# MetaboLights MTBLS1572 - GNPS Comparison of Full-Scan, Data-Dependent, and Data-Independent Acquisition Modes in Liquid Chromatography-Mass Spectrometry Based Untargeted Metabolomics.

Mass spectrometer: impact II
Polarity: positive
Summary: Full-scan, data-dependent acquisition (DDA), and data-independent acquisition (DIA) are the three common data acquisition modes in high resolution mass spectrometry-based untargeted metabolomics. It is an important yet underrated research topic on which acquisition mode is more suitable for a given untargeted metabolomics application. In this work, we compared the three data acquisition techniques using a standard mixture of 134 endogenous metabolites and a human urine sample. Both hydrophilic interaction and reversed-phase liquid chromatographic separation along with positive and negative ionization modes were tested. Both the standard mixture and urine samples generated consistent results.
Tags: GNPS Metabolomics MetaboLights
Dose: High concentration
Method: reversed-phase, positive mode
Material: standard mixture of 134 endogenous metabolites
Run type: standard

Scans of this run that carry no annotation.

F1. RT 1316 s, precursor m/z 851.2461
 mass/charge         Int.
-------------------------
      73.047         17.6
     223.063         26.8
     281.051         17.9
     297.081         11.8
     299.061         18.8
     341.017         15.9
     355.069        100.0
     356.070         34.4
     357.068         21.3
     359.028         18.5
     371.100         68.3
     372.102         21.4
     373.099         13.5
     429.087         29.1
     430.087         11.5
     445.119         31.4
     446.119         14.8
     851.248         29.2

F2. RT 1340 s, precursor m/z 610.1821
 mass/charge         Int.
-------------------------
      73.047         97.0
      91.058         18.2
     147.065         23.0
     149.045         22.3
     221.084         22.3
     223.064         27.5
     239.094         18.4
     266.999         12.3
     281.051         27.9
     285.009         24.5
     297.082         20.9
     299.060         47.8
     300.059         11.2
     355.069         94.2
     356.069         29.7
     357.069         15.2
     418.994         10.2
     610.183        100.0

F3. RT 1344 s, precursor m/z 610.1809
 mass/charge         Int.
-------------------------
      73.047         94.1
      91.057         21.0
     147.066         16.3
     149.045         24.1
     167.056         12.1
     221.085         26.6
     239.095         20.2
     266.999         18.4
     281.051         22.0
     285.010         23.5
     299.061         18.5
     355.069         90.2
     356.071         31.3
     357.067         14.3
     400.982         10.0
     418.995         11.8
     577.125          8.5
     610.184        100.0

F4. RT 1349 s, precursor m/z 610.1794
 mass/charge         Int.
-------------------------
      73.047         85.7
      91.057         18.1
     147.066         19.0
     149.045         25.2
     167.055         12.6
     221.084         23.2
     239.094         24.1
     266.998         21.0
     281.051         19.5
     285.010         20.4
     299.060         22.2
     355.069         90.9
     356.071         30.9
     357.068         12.6
     400.984         10.2
     418.995         14.9
     577.124          7.7
     610.184        100.0

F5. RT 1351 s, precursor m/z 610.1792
 mass/charge         Int.
-------------------------
      73.047         90.5
      91.057         22.4
     147.066         13.1
     149.045         26.8
     167.056         10.2
     221.084         24.1
     239.094         21.5
     266.999         19.9
     281.051         18.8
     285.009         23.8
     299.062         24.9
     355.069         93.8
     356.070         27.7
     357.068         18.9
     400.983          9.7
     418.995          9.6
     577.128          8.0
     610.185        100.0

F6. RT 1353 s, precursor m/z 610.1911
 mass/charge         Int.
-------------------------
      73.047         80.9
      91.057         23.3
     147.067         15.9
     149.045         27.7
     167.055         11.9
     221.085         25.8
     239.094         22.4
     266.998         16.7
     281.051         18.0
     285.009         21.9
     299.062         21.5
     355.070         99.1
     356.069         28.2
     357.070         16.5
     400.986          8.5
     415.035          8.6
     418.996          8.3
     610.184        100.0

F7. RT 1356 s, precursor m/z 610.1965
 mass/charge         Int.
-------------------------
      73.047        100.0
      91.057         28.0
     147.066         17.9
     149.045         25.1
     167.055         12.4
     221.084         25.2
     239.095         18.6
     266.998         16.3
     281.050         20.2
     285.010         22.6
     299.061         25.0
     355.069         98.6
     356.071         29.6
     357.068         19.5
     400.983         12.3
     415.036         10.7
     418.995         11.5
     577.133         10.9

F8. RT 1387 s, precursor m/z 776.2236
 mass/charge         Int.
-------------------------
      73.047         31.9
     223.064         43.3
     281.051         23.3
     297.082         18.6
     299.061         22.9
     341.018         16.4
     355.070        100.0
     356.071         32.5
     357.069         17.1
     359.028         22.8
     371.102         77.1
     372.102         25.3
     373.099         14.2
     429.089         26.7
     445.119         40.3
     446.122         16.9
     503.108         19.2
     776.234         29.0

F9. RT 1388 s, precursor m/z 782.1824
 mass/charge         Int.
-------------------------
      73.046          2.3
     223.065          1.6
     355.071          1.7
     356.071          3.3
     357.068          3.7
     358.068          3.0
     359.067          1.8
     361.026          1.5
     371.103          2.4
     372.102          2.3
     373.099          3.5
     374.098          2.6
     432.088          1.5
     447.118          2.0
     448.119          2.2
     779.224          1.6
     780.228          2.3
     782.187        100.0

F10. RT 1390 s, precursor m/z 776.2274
 mass/charge         Int.
-------------------------
      73.047         27.4
     223.064         44.1
     281.051         28.0
     297.082         15.2
     299.062         24.1
     341.018         17.5
     355.070        100.0
     356.070         30.5
     357.068         19.6
     359.028         19.6
     371.101         78.5
     372.101         26.0
     373.099         15.2
     429.089         24.5
     445.120         41.9
     446.120         16.3
     503.108         16.4
     776.231         36.1

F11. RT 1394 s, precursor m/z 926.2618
 mass/charge         Int.
-------------------------
     223.064         14.5
     281.050         17.3
     297.082         12.5
     299.060         20.8
     355.070        100.0
     356.072         35.6
     357.069         19.4
     359.029         15.5
     371.102         82.5
     372.101         24.7
     373.097         14.6
     429.087         44.7
     430.088         19.7
     431.087         13.9
     445.119         31.1
     446.119         16.1
     924.267         32.9
     926.270         27.2

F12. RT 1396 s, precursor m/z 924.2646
 mass/charge         Int.
-------------------------
     223.064         19.7
     281.052         10.9
     297.083         14.3
     299.063         12.8
     341.018         13.9
     355.070        100.0
     356.070         34.8
     357.067         22.6
     359.028         19.7
     371.101         78.6
     372.101         28.7
     373.099         15.9
     429.088         47.4
     430.089         18.9
     431.089         12.4
     445.122         34.6
     446.121         14.3
     924.272         40.0

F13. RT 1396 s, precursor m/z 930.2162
 mass/charge         Int.
-------------------------
     355.070         12.5
     356.071          7.8
     357.067         13.1
     358.067          5.3
     371.103         10.8
     372.100         11.1
     373.100          9.7
     374.100          6.7
     431.086          7.0
     447.122          5.3
     927.266         11.6
     928.266         10.2
     930.223        100.0

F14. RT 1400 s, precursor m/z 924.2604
 mass/charge         Int.
-------------------------
     223.063         21.5
     281.051         16.3
     297.081         13.3
     299.061         15.7
     341.018         11.1
     355.069        100.0
     356.069         31.8
     357.066         16.6
     359.028         19.2
     371.101         86.6
     372.102         29.0
     373.098         13.5
     429.088         52.1
     430.090         17.8
     431.086         14.1
     445.119         38.1
     446.121         12.9
     924.269         34.4

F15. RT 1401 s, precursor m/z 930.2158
 mass/charge         Int.
-------------------------
      73.046          3.7
     223.062          4.9
     355.070          9.1
     356.070          8.6
     357.067         13.4
     358.069          5.0
     371.103          6.6
     372.103          8.1
     373.101          7.9
     374.096          4.3
     430.088          4.2
     431.088          6.2
     432.090          4.5
     446.121          4.4
     927.264         10.2
     928.272          8.5
     930.223        100.0

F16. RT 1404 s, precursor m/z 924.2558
 mass/charge         Int.
-------------------------
     223.064         17.6
     281.050         16.4
     297.082         15.6
     299.062         18.1
     355.070        100.0
     356.069         34.4
     357.069         19.9
     359.027         19.8
     371.100         82.4
     372.101         28.1
     373.098         13.5
     429.088         44.0
     430.089         18.9
     431.085         12.5
     445.119         40.4
     446.120         14.9
     447.118         10.1
     924.267         37.2

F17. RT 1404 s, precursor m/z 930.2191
 mass/charge         Int.
-------------------------
      73.047          3.6
     355.069          8.1
     356.069          9.7
     357.066         10.0
     358.068          5.1
     361.023          3.2
     371.102          7.4
     372.102          5.9
     373.100          9.0
     374.099          3.3
     429.088          5.2
     430.087          4.4
     431.086          5.2
     446.123          3.0
     447.117          4.5
     927.270          9.4
     928.262         10.1
     930.222        100.0

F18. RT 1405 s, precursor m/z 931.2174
 mass/charge         Int.
-------------------------
     357.069          6.6
     373.098          3.6
     374.095          4.2
     928.270          8.0
     929.225        100.0
     931.222         94.8

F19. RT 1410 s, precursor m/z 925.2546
 mass/charge         Int.
-------------------------
      73.047         13.7
     223.063         21.3
     281.051         13.6
     297.082         14.6
     299.060         16.4
     341.017         12.3
     355.069        100.0
     356.069         31.9
     357.066         21.8
     359.027         19.5
     371.100         81.9
     372.101         26.0
     373.099         20.2
     429.088         43.0
     430.088         20.6
     431.084         16.1
     445.118         36.4
     446.119         14.4

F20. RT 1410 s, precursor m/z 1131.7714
 mass/charge         Int.
-------------------------
     469.328         70.5
     470.332         21.7
     471.339          4.1
     663.459          5.3
     664.458         13.8
     665.462          5.8
     681.488          4.1
     685.434        100.0
     686.440         51.5
     687.443         12.9
    1131.780         14.3

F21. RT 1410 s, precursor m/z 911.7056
 mass/charge         Int.
-------------------------
      85.101          1.2
     141.164          3.4
     149.023         13.5
     150.027          1.3
     167.034          7.7
     307.190          1.4
     329.172          2.1
     447.346          9.4
     448.349          2.6
     469.328        100.0
     470.331         18.0

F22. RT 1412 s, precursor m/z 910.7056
 mass/charge         Int.
-------------------------
      71.086          2.0
      85.101          2.6
      99.116          1.7
     141.164          7.3
     142.167          1.1
     149.023         30.1
     150.027          2.5
     167.034         13.9
     168.037          1.4
     307.190          3.2
     329.172          1.9
     447.347         22.1
     448.350          7.0
     449.351          1.2
     469.328        100.0
     470.332          6.8

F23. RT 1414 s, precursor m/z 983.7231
 mass/charge         Int.
-------------------------
     469.330         27.2
     470.332          7.6
     537.314          2.2
     537.394        100.0
     538.400         26.6
     539.394          9.4
     540.397          2.4

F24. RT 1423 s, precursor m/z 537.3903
 mass/charge         Int.
-------------------------
      64.977          2.9
     469.330         10.6
     470.333          4.9
     537.395        100.0

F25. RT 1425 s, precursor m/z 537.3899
 mass/charge         Int.
-------------------------
     469.328          9.7
     470.331          3.0
     537.395        100.0

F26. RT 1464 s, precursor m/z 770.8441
 mass/charge         Int.
-------------------------
      90.977         33.6
     158.964         20.8
     226.951        100.0
     227.955          3.8
     294.939          6.0
     362.926         27.9
     363.930          2.1
     430.914         26.7
     431.916          2.1
     498.901         24.2
     499.904          3.0
     566.887         19.9
     634.875         14.8
     635.880          2.0
     702.863          6.7
     770.851          2.7

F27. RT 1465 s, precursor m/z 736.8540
 mass/charge         Int.
-------------------------
      90.977         68.8
     158.965         41.9
     226.951        100.0
     262.922          5.4
     288.922          7.6
     294.939          5.4
     330.909          6.3
     362.925         29.5
     363.929          3.7
     398.900          3.8
     430.913         35.9
     498.901         16.4
     534.869          5.5
     566.889         14.9
     602.862         11.1
     634.875         11.3
     702.863         13.9

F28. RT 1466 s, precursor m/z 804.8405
 mass/charge         Int.
-------------------------
      90.977         48.4
     158.964         32.9
     226.951        100.0
     288.925          6.1
     294.938          6.4
     362.926         37.7
     430.913         45.0
     498.902         16.3
     566.886          9.2
     634.875          8.3
     670.846          5.3
     702.874          5.7

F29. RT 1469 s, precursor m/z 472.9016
 mass/charge         Int.
-------------------------
      64.977        100.0
      90.977         30.8
     135.003          3.5
     158.964          8.2
     200.952         63.3
     226.951         11.0
     336.927         18.3

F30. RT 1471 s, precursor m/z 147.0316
 mass/charge         Int.
-------------------------
      60.986         16.2
      62.929         84.8
      62.982         13.8
      64.927         64.5
      64.978         15.4
      78.997         14.4
      80.993         24.4
      82.989         14.4
      97.008         12.5
      99.003         19.7
     100.999         29.3
     106.004         34.4
     121.967         33.3
     123.964         34.5
     124.015        100.0
     131.962         10.3
     133.959          7.2
     142.026         11.7

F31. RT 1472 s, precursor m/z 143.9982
 mass/charge         Int.
-------------------------
      60.986         13.3
      62.929        100.0
      62.982         10.6
      64.927         32.3
      64.978          9.9
      78.997         13.7
      80.993         21.1
      82.988         12.1
      90.988          8.0
      97.008          7.6
      99.003         16.8
     100.999         22.2
     106.004         20.7
     121.966         45.9
     123.965         14.6
     124.015         60.4
     131.962         13.0
     142.025          6.4

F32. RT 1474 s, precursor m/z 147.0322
 mass/charge         Int.
-------------------------
      60.986         14.3
      62.929         24.3
      62.982         14.8
      64.927         26.1
      64.978         14.1
      78.997         13.7
      80.993         22.7
      82.988         13.0
      90.988          6.7
      92.984          5.9
      97.008          7.7
      99.003         20.3
     100.999         19.9
     106.004         32.4
     121.966         14.6
     123.965         12.0
     124.015        100.0
     142.026         12.0

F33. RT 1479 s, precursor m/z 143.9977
 mass/charge         Int.
-------------------------
      56.942         50.3
      57.935         74.2
      58.943         25.6
      59.930         31.5
      60.986         29.4
      62.929        100.0
      62.982         23.8
      64.927         28.3
      78.997         30.2
      80.993         45.0
      84.960         28.7
      99.004         35.6
     106.004         27.2
     116.973         47.0
     118.967         23.0
     121.967         51.6
     122.020         37.2
     124.015         94.5

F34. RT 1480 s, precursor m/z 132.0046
 mass/charge         Int.
-------------------------
      57.935         57.9
      59.930         26.1
      60.986          8.1
      78.998         20.0
      79.996          6.3
      80.993         11.3
      88.004         64.1
      89.002         28.2
      97.010        100.0
      98.007         38.5
      99.004         14.1
     106.015         41.4
     107.012         18.6
     115.964         28.7
     116.972         29.5
     117.960         12.1
     118.967         10.0
     126.967         10.1

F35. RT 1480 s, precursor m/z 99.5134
 mass/charge         Int.
-------------------------
      55.935          3.3
      56.965        100.0
      57.935         23.6
      59.930         10.9
      61.007          6.2
      61.928          3.5
      65.965          2.6
      70.013         14.7
      72.937          5.0
      74.937          2.9
      77.017          5.6
      79.018         39.4
      87.004          3.8
      88.023         66.4
      90.947          2.8
      97.010          9.7
      97.029         21.5
      98.008          3.0

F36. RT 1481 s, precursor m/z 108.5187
 mass/charge         Int.
-------------------------
      54.937          4.6
      55.934         20.1
      57.935        100.0
      71.940          6.3
      72.937         23.2
      74.937          4.3
      74.997          6.7
      77.999         13.3
      78.999         11.6
      86.006          5.7
      87.004         63.4
      88.004         61.6
      90.948         12.4
      96.010         33.7
      97.010         77.3
      99.948         26.6
     101.948          5.7
     106.015         28.7

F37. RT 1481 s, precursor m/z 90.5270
 mass/charge         Int.
-------------------------
      54.938          2.6
      55.934         25.1
      56.965          3.9
      57.935        100.0
      59.930         40.2
      61.928          6.2
      71.029          5.3
      71.940          2.5
      72.937         19.9
      74.936          2.3
      76.932          2.3
      77.999          2.2
      80.034          3.1
      81.937          2.3
      84.002          3.4
      87.004         11.7
      88.004          8.3
      89.002          3.1

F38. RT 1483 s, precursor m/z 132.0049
 mass/charge         Int.
-------------------------
      57.935         51.3
      59.930         26.9
      60.986         15.6
      62.929         12.8
      78.998         16.4
      80.992         24.4
      84.960         13.3
      88.004         48.3
      89.002         17.1
      97.010        100.0
      98.007         35.9
      99.003         28.6
     106.015         47.6
     107.013         20.8
     115.964         28.6
     116.972         29.8
     117.960         11.5
     118.967         10.8

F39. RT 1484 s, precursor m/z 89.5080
 mass/charge         Int.
-------------------------
      53.939          6.2
      54.937          2.7
      55.934        100.0
      57.934         22.5
      59.930          9.2
      70.941          3.4
      71.939          2.5
      72.937         64.7
      74.997          3.4
      77.999          5.4
      81.937          6.1
      84.003          3.6
      87.004         37.2

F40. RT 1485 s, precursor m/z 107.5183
 mass/charge         Int.
-------------------------
      53.939          2.7
      55.934         37.1
      70.942          2.7
      72.937         37.8
      77.001          1.8
      77.999         18.8
      81.937          5.8
      82.996          2.3
      86.006          7.6
      87.004        100.0
      88.952          1.7
      90.948         17.4
      95.012          3.4
      96.009         49.3
      97.953          2.6
      99.948         39.4
     100.944          2.9
     105.015          3.5

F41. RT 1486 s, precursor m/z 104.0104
 mass/charge         Int.
-------------------------
      56.965        100.0
      60.987          7.7
      64.016          7.1
      70.012          7.4
      77.016          8.0
      79.018         27.7
      80.992         11.8
      82.988          7.3
      86.021          9.2
      88.023         58.3
      97.029         21.3
      99.003          9.6
     100.999         11.5

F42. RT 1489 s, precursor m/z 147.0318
 mass/charge         Int.
-------------------------
      60.986         23.6
      62.929          8.2
      62.982         16.6
      64.927          7.6
      64.978         15.8
      78.997         20.1
      80.992         36.8
      82.988         14.4
      88.993          7.8
      90.988         10.3
      97.008         11.2
      99.004         31.4
     100.999         26.4
     104.009          7.9
     106.004         33.2
     122.019         12.7
     124.015        100.0
     142.025         11.8

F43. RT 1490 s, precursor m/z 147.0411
 mass/charge         Int.
-------------------------
      60.987         22.5
      62.982         16.2
      64.927          7.7
      64.978         13.2
      72.937          6.3
      78.997         19.2
      80.992         31.1
      82.989         16.9
      88.992          6.3
      90.989         10.2
      97.008          7.9
      99.003         26.6
     100.999         23.7
     104.009          5.9
     106.004         29.9
     122.019         12.3
     124.015        100.0
     142.025          9.2

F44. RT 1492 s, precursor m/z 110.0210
 mass/charge         Int.
-------------------------
      55.934         30.6
      57.935          6.8
      59.930          2.3
      70.942          2.5
      72.937         33.5
      77.999         17.1
      81.937          4.9
      82.997          2.2
      86.006          6.0
      87.004        100.0
      88.004          4.4
      90.948         15.7
      95.012          3.0
      96.009         48.3
      97.009          5.1
      99.948         36.2
     100.944          3.7
     105.015          4.5

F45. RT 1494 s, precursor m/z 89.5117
 mass/charge         Int.
-------------------------
      55.934        100.0
      57.934         10.1
      59.930          5.8
      72.937         58.7
      81.937          7.9
      87.004         33.2

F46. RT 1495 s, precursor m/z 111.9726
 mass/charge         Int.
-------------------------
      55.934         45.8
      57.935         14.5
      59.930          4.9
      71.928          5.7
      72.937         60.0
      77.999         12.8
      82.997          4.0
      87.004        100.0
      88.004          9.1
      90.948         28.5
      96.009         59.3
      97.010         11.7
      99.948         41.4
     100.943          5.5
     105.014          4.7
     106.015          7.7
     108.958         12.3
     109.944          4.4

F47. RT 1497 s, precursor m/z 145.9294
 mass/charge         Int.
-------------------------
      60.987         25.5
      62.982         19.1
      64.978         18.1
      78.997         26.3
      80.993         45.3
      82.988         19.2
      88.993          9.9
      90.988         11.6
      92.984          8.4
      97.008         15.8
      99.003         40.0
     100.999         32.5
     104.009          8.9
     106.004         37.7
     120.990          6.4
     122.019         21.1
     124.015        100.0
     142.025         12.2

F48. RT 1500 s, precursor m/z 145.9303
 mass/charge         Int.
-------------------------
      60.986         24.0
      62.982         18.8
      64.977         12.8
      72.937          5.8
      78.997         20.7
      80.993         33.3
      82.989         18.9
      88.992          8.4
      90.988         12.7
      92.983          6.6
      97.007         12.9
      99.003         34.7
     100.999         20.7
     104.008          9.5
     106.005         33.4
     122.020         24.1
     124.015        100.0
     142.026         10.8

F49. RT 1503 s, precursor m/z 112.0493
 mass/charge         Int.
-------------------------
      55.934         55.2
      57.934         24.5
      59.930         12.2
      71.929          6.9
      72.937         89.0
      73.937          4.7
      77.998          8.6
      87.004        100.0
      88.005          6.5
      90.948         42.2
      96.009         58.7
      97.010         19.2
      99.948         45.6
     100.944          8.6
     105.015          6.3
     106.015         10.8
     108.958         13.9
     109.943          6.4

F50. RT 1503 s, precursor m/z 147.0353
 mass/charge         Int.
-------------------------
      60.986         19.6
      62.982         19.1
      64.978         14.6
      78.997         18.4
      80.993         36.2
      82.988         15.1
      88.992          8.7
      90.988         11.5
      97.008         15.0
      99.003         30.8
     100.999         27.2
     104.009          5.7
     106.004         32.5
     120.989          7.3
     122.020         16.2
     124.015        100.0
     134.010          5.1
     142.026         10.5

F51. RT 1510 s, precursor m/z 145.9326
 mass/charge         Int.
-------------------------
      60.986         29.9
      62.982         21.7
      64.977         15.0
      71.929          6.1
      78.997         37.5
      80.993         37.0
      82.988         17.0
      88.992          7.9
      90.988         14.1
      97.008         18.9
      99.003         33.1
     101.000         21.0
     104.009         15.0
     106.004         31.8
     122.019         25.6
     124.015        100.0
     134.011          6.8
     142.025          8.1

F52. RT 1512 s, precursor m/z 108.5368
 mass/charge         Int.
-------------------------
      55.934         33.8
      57.934          5.7
      70.942          2.2
      72.937         31.4
      77.999         16.1
      81.937          2.8
      82.996          2.2
      86.006          7.0
      87.004        100.0
      88.004          3.6
      90.947         22.3
      95.012          4.5
      96.009         69.1
      97.009          6.8
      99.948         36.9
     100.944          4.3
     105.015          5.2
     106.014          2.6

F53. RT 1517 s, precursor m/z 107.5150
 mass/charge         Int.
-------------------------
      55.934         34.4
      70.942          3.1
      72.937         41.6
      77.998         12.1
      81.937          4.0
      84.004          3.1
      86.007          8.4
      87.004        100.0
      90.948         19.8
      95.012          4.4
      96.010         70.4
      97.953          4.6
      99.948         47.0
     100.944          4.1
     105.016          3.9

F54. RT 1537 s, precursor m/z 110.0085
 mass/charge         Int.
-------------------------
      55.934         38.4
      57.935          8.9
      70.941          4.3
      72.937         37.1
      77.999         14.3
      86.006          6.7
      87.004        100.0
      90.947         18.3
      96.009         72.4
      97.011          5.8
      99.948         45.0
     105.016          7.0

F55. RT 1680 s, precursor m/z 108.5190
 mass/charge         Int.
-------------------------
      55.934         44.5
      57.935         15.5
      71.939          5.7
      72.937         47.3
      77.999         14.8
      86.006          8.1
      87.004        100.0
      88.005          7.6
      90.948         25.2
      95.013          6.0
      96.009         85.0
      97.010         16.4
      99.948         48.6
     100.944          5.8
     105.015          6.6

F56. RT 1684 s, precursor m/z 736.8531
 mass/charge         Int.
-------------------------
      90.977         53.4
     158.964         30.2
     226.951        100.0
     288.921          2.3
     294.940          5.7
     362.926         30.8
     363.931          2.9
     430.914         28.3
     431.915          2.3
     498.902          8.6
     566.889          9.2
     634.873          6.3
     702.862          7.4
